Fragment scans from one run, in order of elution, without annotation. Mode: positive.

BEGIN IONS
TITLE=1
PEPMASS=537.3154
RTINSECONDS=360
127.147 57
165.069 53
207.044 61
248.179 49
256.898 52
259.083 52
261.149 52
336.924 70
526.814 53
535.291 100
END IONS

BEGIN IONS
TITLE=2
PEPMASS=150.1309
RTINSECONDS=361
120.080 15
134.096 43
135.103 100
136.107 7
150.128 14
END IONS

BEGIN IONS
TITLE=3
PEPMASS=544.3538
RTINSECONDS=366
104.106 32
125.001 11
184.072 100
185.071 21
225.228 10
295.191 11
361.270 10
439.205 10
478.872 9
483.246 17
END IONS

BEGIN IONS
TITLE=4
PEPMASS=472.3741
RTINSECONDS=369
144.096 18
200.042 14
200.130 12
236.148 100
236.202 12
237.157 16
237.184 11
367.286 27
454.354 30
455.363 16
END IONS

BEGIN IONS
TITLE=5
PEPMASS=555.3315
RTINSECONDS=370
177.028 7
233.093 19
234.098 4
289.155 100
290.158 13
307.165 12
END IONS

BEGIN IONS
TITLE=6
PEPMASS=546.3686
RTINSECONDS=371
183.877 6
184.073 100
185.074 17
289.148 6
292.910 6
307.167 11
333.165 6
455.183 6
485.307 7
544.326 7
END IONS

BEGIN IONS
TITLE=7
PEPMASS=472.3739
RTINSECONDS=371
123.115 20
135.056 22
186.131 18
217.112 18
235.027 18
236.150 100
289.141 18
298.891 19
454.342 20
454.365 30
END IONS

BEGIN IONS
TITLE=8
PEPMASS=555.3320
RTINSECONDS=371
177.024 7
233.089 23
251.102 7
254.187 4
289.153 100
290.159 19
291.154 6
307.162 16
486.820 4
END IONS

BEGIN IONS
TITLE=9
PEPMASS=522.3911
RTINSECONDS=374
93.067 58
100.113 57
105.068 58
119.087 58
145.100 56
184.070 57
228.991 64
236.151 100
247.245 87
462.266 62
END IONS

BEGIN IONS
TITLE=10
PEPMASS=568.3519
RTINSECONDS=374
104.106 39
105.110 17
169.092 12
231.089 12
251.245 16
364.193 13
441.127 11
509.264 100
510.273 45
511.269 16
END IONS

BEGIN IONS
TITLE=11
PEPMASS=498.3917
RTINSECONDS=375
109.098 29
144.101 43
184.024 27
184.074 58
236.149 100
237.139 42
255.112 33
363.190 41
432.782 33
442.147 29
END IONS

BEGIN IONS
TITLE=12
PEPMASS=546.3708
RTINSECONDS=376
104.106 30
146.984 10
184.074 100
185.073 14
339.289 10
363.295 13
485.265 14
528.344 10
529.336 8
546.363 25
END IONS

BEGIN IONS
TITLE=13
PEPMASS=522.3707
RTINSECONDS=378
154.939 13
184.073 100
186.079 18
236.150 16
254.914 17
284.992 16
328.876 19
336.901 14
354.885 13
506.363 13
END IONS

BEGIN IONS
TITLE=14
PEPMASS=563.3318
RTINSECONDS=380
220.925 57
221.118 55
280.165 55
302.904 57
303.015 50
347.210 53
382.870 50
447.191 100
471.109 51
475.226 58
END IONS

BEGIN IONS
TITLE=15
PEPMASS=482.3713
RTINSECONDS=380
98.981 27
104.105 72
136.995 30
155.008 48
173.074 42
184.075 80
237.237 30
311.255 100
312.258 69
393.291 34
END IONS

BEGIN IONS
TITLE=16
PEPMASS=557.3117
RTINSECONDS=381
109.099 16
123.115 13
137.128 11
190.999 10
239.237 65
240.242 25
241.241 11
257.246 24
313.273 100
314.277 22
END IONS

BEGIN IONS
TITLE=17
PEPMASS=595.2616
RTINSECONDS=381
198.975 46
264.962 100
282.976 85
283.982 41
300.987 81
313.202 62
331.209 69
369.226 56
375.029 54
535.227 60
END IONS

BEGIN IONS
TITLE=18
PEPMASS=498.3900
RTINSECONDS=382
124.022 24
162.105 21
236.149 100
280.201 26
315.180 23
436.202 60
437.201 55
438.218 21
480.368 30
481.366 50
END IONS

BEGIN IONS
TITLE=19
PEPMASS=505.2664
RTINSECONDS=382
176.991 33
195.002 100
195.051 24
264.973 21
313.275 21
390.199 21
413.191 21
416.825 21
438.225 38
468.253 21
END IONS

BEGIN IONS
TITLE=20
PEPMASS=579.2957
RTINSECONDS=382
149.025 5
212.982 4
230.993 14
249.003 15
341.050 5
353.266 100
354.268 26
355.270 7
445.291 5
END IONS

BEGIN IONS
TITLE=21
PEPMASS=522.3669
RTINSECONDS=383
104.106 57
137.131 11
145.047 38
157.097 12
177.170 12
184.071 100
185.075 17
258.109 13
433.284 24
504.341 12
END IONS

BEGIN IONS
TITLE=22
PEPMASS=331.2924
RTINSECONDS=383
104.058 11
115.056 10
117.067 9
119.084 100
120.088 15
133.099 9
212.230 27
219.104 10
272.168 10
282.130 11
END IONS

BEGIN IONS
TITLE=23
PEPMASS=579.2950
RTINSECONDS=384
230.996 8
249.004 15
250.010 7
317.176 5
341.050 10
349.711 5
353.266 100
354.268 22
445.298 7
481.315 6
END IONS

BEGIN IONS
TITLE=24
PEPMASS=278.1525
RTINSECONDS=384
109.099 24
123.114 25
131.000 100
137.135 20
147.028 24
149.008 23
156.035 83
191.018 19
205.038 23
227.018 16
END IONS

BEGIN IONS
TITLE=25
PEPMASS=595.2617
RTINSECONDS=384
131.047 40
176.952 40
195.018 41
215.142 41
216.089 41
282.110 100
313.198 57
331.219 41
351.220 43
355.894 40
END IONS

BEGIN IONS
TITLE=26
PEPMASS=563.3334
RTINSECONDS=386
115.032 77
140.142 100
149.094 84
177.042 83
217.199 84
223.144 88
240.961 83
341.225 97
404.965 81
434.264 75
END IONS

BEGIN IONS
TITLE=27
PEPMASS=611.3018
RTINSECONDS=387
158.961 36
176.030 36
194.943 35
325.173 39
421.246 38
465.223 43
500.376 39
508.727 39
538.258 100
567.292 82
END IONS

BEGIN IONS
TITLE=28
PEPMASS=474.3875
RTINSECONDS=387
162.111 12
201.040 14
221.936 13
236.150 100
236.925 14
237.149 16
265.064 13
375.215 12
412.397 15
472.069 14
END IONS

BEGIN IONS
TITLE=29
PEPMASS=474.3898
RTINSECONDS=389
140.958 18
207.069 22
214.921 18
235.066 17
236.148 100
268.050 19
338.906 20
351.127 19
418.363 17
456.374 28
END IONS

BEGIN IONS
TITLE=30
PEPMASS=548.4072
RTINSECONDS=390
184.075 54
206.928 60
220.931 50
236.151 100
237.179 53
259.943 52
323.219 52
385.179 62
403.316 51
530.363 55
END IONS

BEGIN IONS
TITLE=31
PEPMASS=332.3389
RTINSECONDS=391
93.067 13
119.084 100
122.973 14
135.002 15
154.890 17
171.004 16
215.253 14
219.063 14
229.931 16
313.201 13
END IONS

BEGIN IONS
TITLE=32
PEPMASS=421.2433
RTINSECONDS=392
95.086 13
141.086 36
146.981 100
203.044 19
221.053 43
222.061 12
307.885 13
321.143 93
322.147 15
323.148 22
END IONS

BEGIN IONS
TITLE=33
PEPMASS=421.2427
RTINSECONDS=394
138.020 17
141.090 16
146.982 70
156.037 21
203.041 27
221.057 62
321.144 100
322.151 18
333.177 20
421.237 64
END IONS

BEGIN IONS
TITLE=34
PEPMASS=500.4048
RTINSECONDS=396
158.964 18
176.001 12
236.149 100
237.151 18
320.878 13
329.090 12
351.135 11
417.131 12
482.387 23
483.380 14
END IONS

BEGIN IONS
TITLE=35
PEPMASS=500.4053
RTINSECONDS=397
135.113 16
200.124 16
236.149 100
237.149 31
289.070 17
301.162 18
373.240 16
394.857 17
458.219 17
482.378 31
END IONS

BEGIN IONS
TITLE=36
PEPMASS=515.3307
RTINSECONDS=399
107.962 79
220.953 71
226.948 88
266.905 100
273.122 89
290.941 81
319.112 73
333.132 86
365.134 73
513.407 84
END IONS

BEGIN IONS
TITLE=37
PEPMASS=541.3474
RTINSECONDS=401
147.034 99
182.038 78
204.048 78
226.951 80
246.051 78
279.154 97
282.897 88
335.869 93
337.271 100
373.227 78
END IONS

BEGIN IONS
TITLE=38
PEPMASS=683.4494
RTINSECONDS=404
158.961 72
262.917 71
264.963 67
309.140 59
310.026 62
331.241 61
369.194 100
375.242 90
463.220 67
497.717 59
END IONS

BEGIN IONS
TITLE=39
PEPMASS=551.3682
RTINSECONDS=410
107.966 71
132.986 66
220.946 72
228.088 67
262.920 74
270.316 64
280.155 72
301.144 100
342.042 74
546.276 66
END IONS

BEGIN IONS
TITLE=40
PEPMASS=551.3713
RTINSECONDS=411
111.122 100
262.918 67
262.946 71
279.200 84
288.933 68
321.148 75
378.057 78
384.891 85
449.091 78
489.342 74
END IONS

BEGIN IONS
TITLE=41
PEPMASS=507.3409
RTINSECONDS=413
136.063 70
140.081 78
206.191 90
220.935 81
269.196 75
288.928 100
389.057 75
445.822 90
450.300 92
489.309 82
END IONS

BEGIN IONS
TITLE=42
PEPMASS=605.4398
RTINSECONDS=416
226.951 100
246.917 62
262.924 60
330.901 71
345.216 83
351.885 62
394.031 60
501.807 55
563.373 54
588.296 58
END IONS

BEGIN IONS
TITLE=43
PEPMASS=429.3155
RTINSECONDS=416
109.098 75
121.099 62
133.101 57
145.103 74
158.959 61
255.208 85
283.204 66
301.215 89
302.209 56
311.293 100
END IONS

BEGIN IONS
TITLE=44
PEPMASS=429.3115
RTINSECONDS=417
119.082 35
121.102 22
135.113 25
137.057 22
161.135 33
219.133 24
231.170 23
256.211 29
265.185 30
301.210 100
END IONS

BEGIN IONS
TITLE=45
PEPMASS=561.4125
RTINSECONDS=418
111.046 77
158.963 83
298.108 72
326.872 100
384.886 93
430.853 77
441.740 84
451.285 80
467.955 87
483.106 70
END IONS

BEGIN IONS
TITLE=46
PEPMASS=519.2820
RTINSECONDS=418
194.193 10
228.954 11
339.301 10
408.802 9
425.294 9
441.217 8
457.344 8
475.225 16
517.369 100
517.439 12
END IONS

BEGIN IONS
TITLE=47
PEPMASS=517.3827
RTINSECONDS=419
236.154 93
265.252 79
290.879 75
313.135 75
314.842 73
325.224 73
361.253 81
396.857 82
515.352 91
515.412 100
END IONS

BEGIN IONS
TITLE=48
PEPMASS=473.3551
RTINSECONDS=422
147.960 69
200.065 70
222.930 68
246.936 79
250.914 65
262.927 79
315.185 65
342.812 68
407.192 72
471.339 100
END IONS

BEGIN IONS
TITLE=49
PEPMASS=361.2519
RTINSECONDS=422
91.052 20
104.964 18
106.947 10
119.086 100
120.960 12
122.978 14
232.079 11
240.267 19
242.286 10
252.265 12
END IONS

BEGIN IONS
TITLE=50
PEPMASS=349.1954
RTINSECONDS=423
119.079 100
179.143 75
194.932 73
233.093 61
238.924 67
264.906 52
293.171 63
305.181 91
END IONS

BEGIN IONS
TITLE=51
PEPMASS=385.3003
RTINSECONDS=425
117.052 71
181.083 90
188.919 100
277.215 62
284.194 99
284.929 54
300.923 71
305.167 49
324.316 70
339.177 72
END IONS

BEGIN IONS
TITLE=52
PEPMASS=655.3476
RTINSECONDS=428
119.085 64
175.956 95
177.110 71
298.923 100
371.181 78
408.143 67
569.025 73
576.154 70
653.324 78
653.377 78
END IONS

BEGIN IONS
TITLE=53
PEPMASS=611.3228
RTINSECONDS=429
154.096 91
158.969 100
178.165 91
246.935 89
255.945 95
294.218 98
319.236 100
401.213 75
608.307 77
609.377 81
END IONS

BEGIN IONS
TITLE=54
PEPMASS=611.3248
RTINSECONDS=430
157.080 74
200.949 100
226.945 58
311.915 60
321.177 57
357.207 51
392.225 67
441.187 61
473.317 60
609.404 57
END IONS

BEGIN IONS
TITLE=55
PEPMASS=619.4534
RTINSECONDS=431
121.127 86
158.964 81
167.113 76
185.095 80
241.021 80
261.178 90
266.174 100
306.198 82
345.233 100
366.249 84
END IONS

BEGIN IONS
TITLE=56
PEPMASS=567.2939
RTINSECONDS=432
133.081 65
157.095 90
158.960 100
183.098 81
226.948 74
239.174 67
281.106 84
321.178 72
464.144 67
495.245 81
END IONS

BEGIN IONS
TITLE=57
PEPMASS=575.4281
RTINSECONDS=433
139.145 93
140.961 100
150.134 72
158.956 77
236.922 78
243.936 72
257.048 74
365.160 83
441.775 81
449.033 75
END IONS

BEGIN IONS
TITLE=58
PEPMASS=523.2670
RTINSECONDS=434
225.104 84
254.933 84
300.916 100
304.931 74
321.175 92
322.262 87
388.240 74
437.339 87
485.314 92
511.014 85
END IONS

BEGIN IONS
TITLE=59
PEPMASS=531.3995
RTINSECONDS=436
154.034 85
158.966 75
201.113 77
252.926 74
265.106 72
279.150 100
289.140 84
309.207 72
411.197 84
415.227 75
END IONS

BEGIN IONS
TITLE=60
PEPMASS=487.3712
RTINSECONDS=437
121.063 100
200.157 68
200.958 63
208.133 68
233.087 82
324.951 68
440.221 62
447.290 71
448.287 77
473.251 70
END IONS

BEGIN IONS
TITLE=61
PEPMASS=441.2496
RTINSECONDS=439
107.083 74
115.086 83
149.060 61
173.077 54
177.053 59
236.922 58
337.201 100
344.852 56
349.157 60
367.277 75
END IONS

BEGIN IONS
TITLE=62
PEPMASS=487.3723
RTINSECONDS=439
200.943 37
201.958 40
367.189 100
368.194 50
371.109 44
371.166 43
387.284 51
404.817 58
447.290 36
485.281 56
END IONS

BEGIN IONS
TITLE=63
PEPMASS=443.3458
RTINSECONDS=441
105.070 75
120.964 76
159.119 84
202.011 90
206.911 82
220.936 69
252.116 75
257.111 67
301.216 72
329.089 100
END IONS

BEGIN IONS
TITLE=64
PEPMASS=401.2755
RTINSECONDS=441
121.098 10
164.938 10
171.004 11
171.114 13
181.096 12
188.919 9
289.154 9
292.882 9
300.199 9
399.307 100
END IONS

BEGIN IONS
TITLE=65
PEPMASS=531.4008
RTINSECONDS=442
175.959 90
182.976 78
194.939 87
298.921 80
343.194 87
349.217 80
401.266 85
411.172 100
420.859 87
473.329 98
END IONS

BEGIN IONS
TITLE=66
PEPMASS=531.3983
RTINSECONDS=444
158.963 84
197.122 73
231.101 61
262.930 71
343.190 100
395.240 70
444.351 75
458.188 58
466.284 61
529.823 79
END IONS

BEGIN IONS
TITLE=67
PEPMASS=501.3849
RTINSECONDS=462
155.063 40
158.967 100
256.905 38
288.938 35
297.886 36
382.856 44
392.133 34
401.780 38
409.307 38
499.202 36
END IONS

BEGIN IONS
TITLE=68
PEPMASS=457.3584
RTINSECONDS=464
146.993 78
245.895 59
262.917 89
281.970 60
295.191 100
298.113 95
313.203 82
331.216 89
349.261 97
455.207 84
END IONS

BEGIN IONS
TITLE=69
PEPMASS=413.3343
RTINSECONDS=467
135.048 72
181.107 75
189.014 61
231.061 66
276.086 64
277.148 72
339.191 100
356.904 66
367.187 85
373.282 64
END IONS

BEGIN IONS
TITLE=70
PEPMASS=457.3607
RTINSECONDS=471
140.956 80
151.963 70
158.958 75
199.111 78
229.008 73
256.904 77
295.212 100
301.112 92
314.958 69
393.220 70
END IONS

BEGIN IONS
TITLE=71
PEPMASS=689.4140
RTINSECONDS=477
243.939 12
244.960 12
304.920 17
326.301 14
362.912 13
404.907 12
407.171 12
440.822 13
681.411 100
682.411 57
END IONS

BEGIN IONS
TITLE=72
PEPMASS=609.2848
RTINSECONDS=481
173.074 33
200.951 64
531.230 28
532.237 36
549.248 28
559.236 30
560.233 27
578.220 27
591.252 100
592.262 58
END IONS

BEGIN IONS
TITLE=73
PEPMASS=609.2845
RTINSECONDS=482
200.953 100
226.950 62
336.920 37
514.247 28
531.235 90
532.236 28
559.231 50
591.258 96
592.259 46
593.252 34
END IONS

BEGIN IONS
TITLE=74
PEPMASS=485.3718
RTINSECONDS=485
123.037 61
139.044 92
194.932 80
214.051 48
235.133 52
363.195 57
392.885 49
416.865 58
419.164 100
483.242 52
END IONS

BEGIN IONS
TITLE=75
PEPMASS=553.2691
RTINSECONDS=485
200.952 79
216.923 98
225.134 93
226.944 84
228.921 82
242.957 84
267.112 77
334.876 89
419.175 81
485.344 100
END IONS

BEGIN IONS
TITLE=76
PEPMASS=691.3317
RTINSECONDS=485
158.101 76
158.963 85
200.948 86
216.932 71
336.922 74
350.142 89
438.238 83
456.817 73
521.385 89
677.292 100
END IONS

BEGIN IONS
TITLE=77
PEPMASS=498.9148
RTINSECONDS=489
123.044 16
158.962 30
226.949 100
273.144 16
314.920 16
327.939 18
496.333 42
496.835 50
497.312 21
497.352 22
END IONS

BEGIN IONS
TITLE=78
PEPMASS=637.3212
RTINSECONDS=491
226.951 17
337.024 10
352.172 6
393.089 17
525.182 25
526.189 10
561.223 8
581.245 100
582.245 49
583.240 11
END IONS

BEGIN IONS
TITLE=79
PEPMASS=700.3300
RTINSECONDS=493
158.967 6
226.950 20
226.987 7
288.935 6
379.911 6
560.892 7
561.247 8
659.288 100
660.290 40
661.294 13
END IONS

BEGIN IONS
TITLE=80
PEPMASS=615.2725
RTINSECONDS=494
158.969 7
279.160 7
313.272 8
392.873 7
502.908 7
533.312 9
539.240 100
540.244 27
541.251 10
544.287 6
END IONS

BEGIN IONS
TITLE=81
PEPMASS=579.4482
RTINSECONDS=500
239.225 16
287.201 16
301.208 100
302.217 33
303.210 19
314.697 18
318.210 15
373.306 19
577.303 15
577.399 15
END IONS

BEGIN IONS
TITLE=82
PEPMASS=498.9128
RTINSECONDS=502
90.973 24
158.961 42
159.964 12
212.198 13
226.952 100
294.939 12
301.217 16
431.162 14
497.275 12
497.358 18
END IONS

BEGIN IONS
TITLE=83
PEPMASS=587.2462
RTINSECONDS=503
109.098 63
200.950 64
226.964 63
243.943 98
312.150 74
496.183 59
502.257 79
527.202 87
529.213 100
537.276 65
END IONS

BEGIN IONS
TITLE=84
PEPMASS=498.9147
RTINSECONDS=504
137.129 15
158.962 100
226.950 27
227.949 17
238.890 18
252.882 15
261.223 16
274.907 15
479.362 11
497.296 15
END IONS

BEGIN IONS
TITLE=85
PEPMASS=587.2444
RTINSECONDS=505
163.152 86
229.166 85
239.247 86
437.886 88
456.219 83
484.221 83
520.371 83
543.226 86
559.221 100
584.388 89
END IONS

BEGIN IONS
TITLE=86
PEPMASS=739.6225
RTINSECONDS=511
200.952 10
255.967 10
294.946 10
381.296 100
382.295 19
385.387 9
398.841 10
398.894 10
401.939 9
464.888 11
END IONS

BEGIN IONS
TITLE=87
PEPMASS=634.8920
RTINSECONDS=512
90.975 12
109.067 15
226.952 100
262.924 11
325.217 13
340.914 13
342.227 14
349.258 12
358.192 13
362.921 24
END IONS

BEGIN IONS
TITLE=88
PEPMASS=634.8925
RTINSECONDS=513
148.122 22
158.968 49
161.139 21
226.949 100
277.139 20
294.937 19
347.297 20
362.926 28
390.889 18
453.333 24
END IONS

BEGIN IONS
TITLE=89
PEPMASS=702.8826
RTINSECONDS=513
158.959 14
184.071 15
200.958 12
226.953 100
294.938 35
362.931 32
420.871 17
430.914 12
448.216 11
700.484 14
END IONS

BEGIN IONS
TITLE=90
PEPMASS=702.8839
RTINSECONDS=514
158.966 12
216.936 9
226.950 100
262.924 10
295.952 10
296.860 11
353.926 9
362.928 14
430.916 12
604.818 9
END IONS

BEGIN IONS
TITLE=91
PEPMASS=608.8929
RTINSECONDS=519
158.956 14
200.950 100
226.956 26
239.081 16
261.219 16
267.959 15
315.231 16
389.308 14
475.379 16
575.721 18
END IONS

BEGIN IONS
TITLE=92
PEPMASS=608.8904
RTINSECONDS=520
135.004 18
158.958 31
185.081 14
200.951 100
227.944 15
249.157 15
277.174 16
310.927 17
381.171 17
419.307 22
END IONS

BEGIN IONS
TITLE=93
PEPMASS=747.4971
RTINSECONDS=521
185.979 8
200.949 12
226.961 15
242.923 10
385.233 100
386.234 26
387.237 13
404.902 9
407.874 10
495.916 9
END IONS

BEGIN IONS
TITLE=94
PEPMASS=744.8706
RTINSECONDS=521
155.103 10
226.956 12
336.928 30
362.926 11
385.232 100
386.235 27
387.237 9
430.910 11
472.886 12
742.381 14
END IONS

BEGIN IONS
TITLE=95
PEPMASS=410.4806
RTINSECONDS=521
147.072 74
242.285 100
263.168 49
270.313 73
277.141 70
322.208 56
347.258 37
371.116 71
391.187 83
406.885 44
END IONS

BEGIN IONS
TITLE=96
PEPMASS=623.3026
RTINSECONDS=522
150.981 14
216.917 17
263.159 13
545.249 55
547.267 14
564.276 12
605.274 100
606.281 69
607.285 23
620.432 13
END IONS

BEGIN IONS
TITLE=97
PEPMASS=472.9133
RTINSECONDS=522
158.967 15
200.951 100
200.980 12
270.977 16
336.926 19
344.907 12
360.288 14
471.217 12
471.321 16
471.376 14
END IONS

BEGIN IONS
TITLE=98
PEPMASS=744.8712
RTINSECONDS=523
90.980 19
158.964 29
200.959 17
265.958 22
336.931 42
385.232 100
386.236 31
404.916 27
472.941 21
474.938 19
END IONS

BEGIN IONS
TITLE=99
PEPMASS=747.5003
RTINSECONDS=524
158.964 25
200.950 20
226.947 14
336.926 29
362.924 13
378.908 23
385.232 100
386.238 36
459.815 12
583.875 13
END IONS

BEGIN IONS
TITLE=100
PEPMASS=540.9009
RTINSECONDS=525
135.001 12
174.948 16
180.063 13
200.953 100
217.275 14
242.934 13
283.126 13
336.910 15
498.283 14
515.308 13
END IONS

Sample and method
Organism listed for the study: Scleractinia
Acquired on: maXis
Preparation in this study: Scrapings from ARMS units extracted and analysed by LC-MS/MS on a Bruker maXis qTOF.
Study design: Scrapings from autonomous reef monitoring structures (ARMS) deployed around Papua New Guinea along a known pH gradient were profiled by LC-MS. The study aims to relate the metabolomes of the reef communities to the pH gradient.
Method: maXis qTOF LC-MS
Setting: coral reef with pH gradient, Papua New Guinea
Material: ARMS unit scrapings
Project: Papua New Guinea pH gradient ARMS
